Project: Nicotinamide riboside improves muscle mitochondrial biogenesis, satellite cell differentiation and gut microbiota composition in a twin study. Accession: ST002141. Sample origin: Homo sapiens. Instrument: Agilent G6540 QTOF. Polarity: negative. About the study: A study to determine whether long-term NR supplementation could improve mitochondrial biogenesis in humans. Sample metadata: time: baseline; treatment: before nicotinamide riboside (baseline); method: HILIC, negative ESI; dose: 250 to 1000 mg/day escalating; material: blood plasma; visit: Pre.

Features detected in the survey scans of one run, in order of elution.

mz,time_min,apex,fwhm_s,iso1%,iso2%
340.994,6.77,1.4e3,13,-,-
528.992,6.77,1.3e3,17,-,-
602.996,6.77,1.3e3,21,-,-
742.995,6.77,1.2e3,18,-,-
490.992,6.78,1.7e3,31,-,-
250.994,6.78,1.4e3,15,-,-
668.998,6.78,1.3e3,27,-,-
428.990,6.78,1.3e3,23,-,-
661.002,6.78,1.2e3,7,-,-
594.991,6.78,1.2e3,7,-,-
714.997,6.79,1.3e3,42,-,-
726.999,6.79,1.3e3,49,-,-
911.003,6.79,1.2e3,52,-,-
476.987,6.79,1.2e3,3,-,-
552.998,6.79,1.2e3,4,-,-
656.993,6.80,1.2e3,7,-,-
512.996,6.81,1.6e3,24,-,-
438.992,6.81,1.4e3,7,-,-
697.003,6.81,1.3e3,4,-,-
180.988,6.81,1.3e3,9,-,-
392.988,6.82,1.4e3,15,-,-
410.992,6.82,1.4e3,30,-,-
352.996,6.82,1.2e3,7,-,-
518.989,6.83,2.0e3,9,-,-
338.994,6.83,1.9e3,57,-,-
368.990,6.83,1.7e3,34,-,-
342.990,6.83,1.4e3,11,-,-
530.996,6.83,1.3e3,31,-,-
718.996,6.83,1.2e3,21,-,-
706.997,6.83,1.2e3,24,-,-
803.002,6.83,1.2e3,47,-,-
316.994,6.83,1.2e3,11,-,-
500.996,6.84,1.7e3,17,-,-
528.997,6.84,1.4e3,29,-,-
722.996,6.84,1.3e3,42,-,-
544.995,6.84,1.3e3,28,-,-
204.992,6.84,1.2e3,11,-,-
291.000,6.84,1.1e3,8,-,-
466.993,6.85,1.7e3,65,-,-
596.991,6.85,1.4e3,4,-,-
564.996,6.85,1.4e3,17,-,-
520.997,6.85,1.3e3,7,-,-
544.988,6.85,1.3e3,9,-,-
256.987,6.86,1.6e3,49,-,-
302.991,6.86,1.6e3,13,-,-
542.998,6.86,1.5e3,13,-,-
414.996,6.86,1.3e3,9,-,-
254.988,6.86,1.2e3,6,-,-
580.995,6.87,1.4e3,75,-,-
258.999,6.87,1.3e3,17,-,-
733.002,6.87,1.2e3,23,-,-
639.000,6.87,1.2e3,23,-,-
390.996,6.88,1.7e3,29,-,-
280.987,6.88,1.7e3,13,-,-
246.987,6.88,1.6e3,4,-,-
572.994,6.88,1.5e3,16,-,-
556.988,6.88,1.3e3,7,-,-
242.990,6.88,1.2e3,13,-,-
312.992,6.89,1.7e3,16,-,-
606.996,6.89,1.2e3,48,-,-
744.988,6.89,1.2e3,5,-,-
514.998,6.91,1.7e3,6,-,-
382.995,6.91,1.6e3,50,-,-
398.995,6.91,1.5e3,29,-,-
426.981,6.91,1.4e3,8,-,-
480.995,6.91,1.3e3,24,-,-
228.991,6.91,1.3e3,6,-,-
396.990,6.92,1.9e3,31,-,-
386.993,6.92,1.5e3,21,-,-
436.996,6.92,1.3e3,8,-,-
869.004,6.92,1.2e3,51,-,-
440.994,6.93,1.9e3,36,-,-
318.992,6.93,1.5e3,4,-,-
464.997,6.93,1.4e3,17,-,-
444.989,6.93,1.2e3,26,-,-
356.995,6.94,2.0e3,6,-,-
268.054,6.94,1.5e3,4,-,-
478.993,6.94,1.4e3,42,-,-
570.999,6.94,1.3e3,13,-,-
304.989,6.94,1.3e3,23,-,-
538.997,6.94,1.2e3,8,-,-
288.996,6.94,1.2e3,11,-,-
306.997,6.95,1.8e3,17,-,-
484.993,6.95,1.4e3,22,-,-
296.995,6.95,1.4e3,15,-,-
632.995,6.95,1.4e3,17,-,-
588.988,6.95,1.3e3,4,-,-
286.990,6.95,1.3e3,12,-,-
692.998,6.95,1.3e3,39,-,-
302.990,6.95,1.2e3,6,-,-
821.008,6.95,1.2e3,9,-,-
462.993,6.96,1.5e3,65,-,-
486.995,6.96,1.4e3,36,-,-
656.999,6.96,1.3e3,40,-,-
446.990,6.96,1.2e3,15,-,-
470.996,6.97,1.9e3,18,-,-
316.993,6.97,1.2e3,10,-,-
372.994,6.98,1.6e3,10,-,-
576.995,6.98,1.4e3,60,-,-
566.998,6.98,1.2e3,17,-,-
711.000,6.98,1.2e3,37,-,-
298.995,6.98,1.2e3,4,-,-
610.995,6.98,1.1e3,12,-,-
658.998,6.99,1.3e3,26,-,-
282.995,6.99,1.2e3,7,-,-
406.992,7.00,1.8e3,89,-,-
502.994,7.00,1.7e3,47,-,-
500.994,7.00,1.5e3,34,-,-
550.995,7.00,1.5e3,46,-,-
552.996,7.00,1.4e3,20,-,-
572.997,7.00,1.4e3,10,-,-
682.999,7.00,1.4e3,50,-,-
730.997,7.00,1.3e3,21,-,-
660.995,7.00,1.3e3,8,-,-
322.997,7.00,1.3e3,5,-,-
290.992,7.00,1.2e3,7,-,-
667.000,7.00,1.2e3,7,-,-
504.997,7.01,1.6e3,23,-,-
534.994,7.01,1.4e3,54,-,-
518.989,7.01,1.3e3,5,-,-
650.999,7.01,1.3e3,44,-,-
412.995,7.01,1.2e3,6,-,-
645.002,7.01,1.2e3,7,-,-
690.996,7.02,1.6e3,12,-,-
450.996,7.02,1.5e3,8,-,-
540.993,7.02,1.4e3,41,-,-
404.994,7.02,1.4e3,46,-,-
546.997,7.02,1.4e3,26,-,-
560.995,7.02,1.3e3,47,-,-
766.998,7.02,1.2e3,45,-,-
524.994,7.02,1.2e3,10,-,-
366.988,7.03,1.5e3,4,-,-
448.992,7.03,1.4e3,23,-,-
694.991,7.03,1.4e3,21,-,-
787.000,7.03,1.4e3,49,-,-
334.988,7.03,1.3e3,7,-,-
574.993,7.03,1.3e3,12,-,-
594.995,7.03,1.2e3,23,-,-
322.991,7.03,1.2e3,12,-,-
332.997,7.04,1.7e3,18,-,-
482.993,7.04,1.6e3,13,-,-
588.995,7.04,1.5e3,67,-,-
510.995,7.04,1.5e3,47,-,-
608.995,7.04,1.2e3,96,-,-
785.001,7.04,1.2e3,26,-,-
340.999,7.05,1.7e3,17,-,-
292.988,7.05,1.7e3,13,-,-
438.997,7.05,1.5e3,24,-,-
488.993,7.06,1.5e3,20,-,-
468.990,7.07,1.6e3,48,-,-
388.994,7.07,1.6e3,9,-,-
538.994,7.07,1.3e3,52,-,-
780.994,7.07,1.2e3,25,-,-
564.990,7.07,1.2e3,8,-,-
810.996,7.07,1.2e3,8,-,-
392.986,7.08,1.3e3,9,-,-
412.991,7.09,1.4e3,30,-,-
684.996,7.09,1.3e3,36,-,-
488.987,7.09,1.3e3,9,-,-
424.987,7.09,1.3e3,10,-,-
290.997,7.09,1.2e3,11,-,-
738.996,7.09,1.2e3,3,-,-
300.993,7.10,1.8e3,80,-,-
548.997,7.10,1.5e3,14,-,-
394.989,7.10,1.4e3,14,-,-
252.992,7.10,1.3e3,3,-,-
498.996,7.11,1.6e3,74,-,-
674.998,7.11,1.4e3,51,-,-
316.989,7.11,1.4e3,4,-,-
664.996,7.11,1.3e3,78,-,-
296.994,7.11,1.3e3,14,-,-
342.984,7.11,1.3e3,5,-,-
709.000,7.11,1.2e3,21,-,-
356.992,7.12,2.1e3,26,-,-
406.997,7.12,1.5e3,7,-,-
354.991,7.12,1.4e3,8,-,-
494.995,7.12,1.2e3,12,-,-
390.994,7.13,1.6e3,5,-,-
464.992,7.13,1.3e3,6,-,-
754.999,7.13,1.3e3,15,-,-
546.990,7.13,1.2e3,5,-,-
590.993,7.13,1.2e3,37,-,-
304.987,7.13,1.2e3,6,-,-
496.994,7.14,1.6e3,34,-,-
370.995,7.14,1.6e3,29,-,-
414.996,7.14,1.5e3,21,-,-
460.995,7.14,1.2e3,10,-,-
396.993,7.15,1.6e3,62,-,-
392.989,7.15,1.5e3,12,-,-
578.995,7.15,1.4e3,50,-,-
701.002,7.15,1.3e3,35,-,-
632.998,7.15,1.2e3,50,-,-
336.989,7.16,1.6e3,21,-,-
426.990,7.16,1.5e3,43,-,-
556.998,7.16,1.2e3,22,-,-
720.993,7.16,1.2e3,15,-,-
340.993,7.17,1.9e3,18,-,-
697.000,7.17,1.4e3,39,-,-
258.998,7.17,1.3e3,18,-,-
428.992,7.17,1.3e3,43,-,-
